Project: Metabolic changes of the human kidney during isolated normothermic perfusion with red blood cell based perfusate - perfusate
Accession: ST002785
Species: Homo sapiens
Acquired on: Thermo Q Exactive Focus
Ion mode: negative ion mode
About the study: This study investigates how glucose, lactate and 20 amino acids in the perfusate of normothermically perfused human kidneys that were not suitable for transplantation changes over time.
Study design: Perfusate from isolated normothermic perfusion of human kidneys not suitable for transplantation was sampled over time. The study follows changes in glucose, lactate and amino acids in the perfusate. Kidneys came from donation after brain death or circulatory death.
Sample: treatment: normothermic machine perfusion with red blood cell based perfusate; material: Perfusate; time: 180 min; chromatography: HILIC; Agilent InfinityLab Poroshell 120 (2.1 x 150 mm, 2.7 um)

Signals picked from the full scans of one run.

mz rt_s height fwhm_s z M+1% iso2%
510.105 757 2.9e5 24 - - -
328.984 757 2.4e6 21 1 9 -
340.915 757 6.3e5 26 - - -
194.905 757 1.5e6 23 - - -
428.102 757 1.4e6 36 - - -
384.905 757 2.9e5 22 - - -
78.958 757 4.1e5 10 - - -
286.973 758 1.0e6 25 - - -
140.972 758 9.4e5 5 - - -
155.032 758 4.3e5 25 - - -
120.038 758 8.2e5 1 - - -
141.061 759 9.4e5 2 1 5 -
87.009 759 9.2e5 23 - - -
246.981 760 4.9e6 25 - - -
141.062 760 8.5e5 2 1 6 -
141.061 761 9.2e5 1 - - -
140.973 762 8.5e5 2 - - -
352.945 762 3.8e5 24 - - -
158.939 763 6.6e5 29 - - -
368.081 763 1.1e6 43 - - -
78.958 763 3.9e5 5 - - -
258.986 763 3.8e5 31 - - -
270.942 764 4.9e5 26 - - -
121.031 764 4.3e5 39 - - -
144.975 764 4.1e5 47 - - -
78.958 765 3.7e5 6 - - -
141.061 765 7.8e5 4 - - -
73.029 766 8.0e5 43 - - -
302.902 766 3.1e5 35 - - -
140.971 766 6.5e5 4 - - -
204.970 766 1.6e6 31 - - -
258.913 766 1.1e6 34 - - -
218.920 768 4.2e5 39 - - -
100.985 769 1.0e6 53 - - -
78.958 769 3.8e5 6 - - -
176.983 770 9.5e5 43 - - -
236.931 771 7.0e5 41 - - -
162.960 771 4.4e5 19 - - -
78.958 775 4.0e5 9 - - -
146.045 776 7.1e5 19 - - -
141.062 776 3.2e5 4 - - -
165.019 779 2.4e6 28 1 9 -
175.060 779 8.8e5 15 - - -
121.029 779 4.7e5 17 - - -
147.029 779 3.6e5 16 - - -
289.103 779 3.0e5 7 1 13 -
315.041 780 3.2e5 11 - - -
175.019 781 3.1e5 7 - - -
78.958 781 3.9e5 7 - - -
191.019 782 4.4e6 25 - - -
288.072 782 1.9e6 9 1 12 -
291.083 782 2.2e6 9 1 10 2
174.894 784 3.0e5 16 - - -
78.958 786 3.2e5 2 - - -
175.019 786 2.9e5 2 - - -
78.958 787 3.8e5 4 - - -
462.042 792 9.2e5 256 - - -
173.009 792 8.2e5 382 1 8 -
78.958 792 3.3e5 3 - - -
78.958 794 3.2e5 9 - - -
129.019 795 2.8e5 368 - - -
78.958 804 2.9e5 6 - - -
350.920 805 7.9e6 176 1 3 -
121.031 807 4.5e5 27 - - -
121.031 824 4.5e5 26 - - -
121.031 841 4.1e5 2 - - -
89.024 916 1.1e6 419 - - -
96.969 925 3.0e5 151 - - -
131.082 957 3.5e5 25 - - -
184.136 959 1.3e6 24 - - -
145.098 976 1.4e6 33 1 7 -
119.035 1016 2.0e7 819 1 5 -
392.876 1035 3.9e5 276 - - -
275.881 1095 3.5e5 341 - - -
121.031 1104 6.0e5 398 - - -
227.005 1112 1.2e6 360 1 3 -
274.881 1112 3.3e6 351 - - -
156.001 1118 4.3e5 538 - - -
166.983 1119 2.2e6 429 - - -
112.985 1120 6.3e5 523 - - -
312.900 1122 4.2e5 53 - - -
352.858 1122 2.9e5 51 - - -
343.994 1128 3.4e5 53 - - -
234.923 1129 2.6e6 63 - - -
330.911 1129 7.8e5 56 - - -
155.001 1131 8.5e6 608 - - -
252.934 1133 2.2e6 68 - - -
347.102 1139 1.4e6 443 - - -
192.911 1149 4.2e5 87 - - -
196.903 1149 3.7e5 90 - - -
284.919 1149 2.9e5 73 - - -
194.905 1149 8.6e6 103 - - -
195.905 1149 1.4e6 91 - - -
315.041 1154 1.1e6 60 1 10 -
272.883 1154 6.5e5 98 - - -
288.073 1160 2.5e6 70 - - -
291.083 1160 1.1e6 55 - - -
289.104 1170 3.2e5 65 1 12 -
287.081 1188 7.0e5 170 - - -
286.078 1193 7.9e6 256 - - -
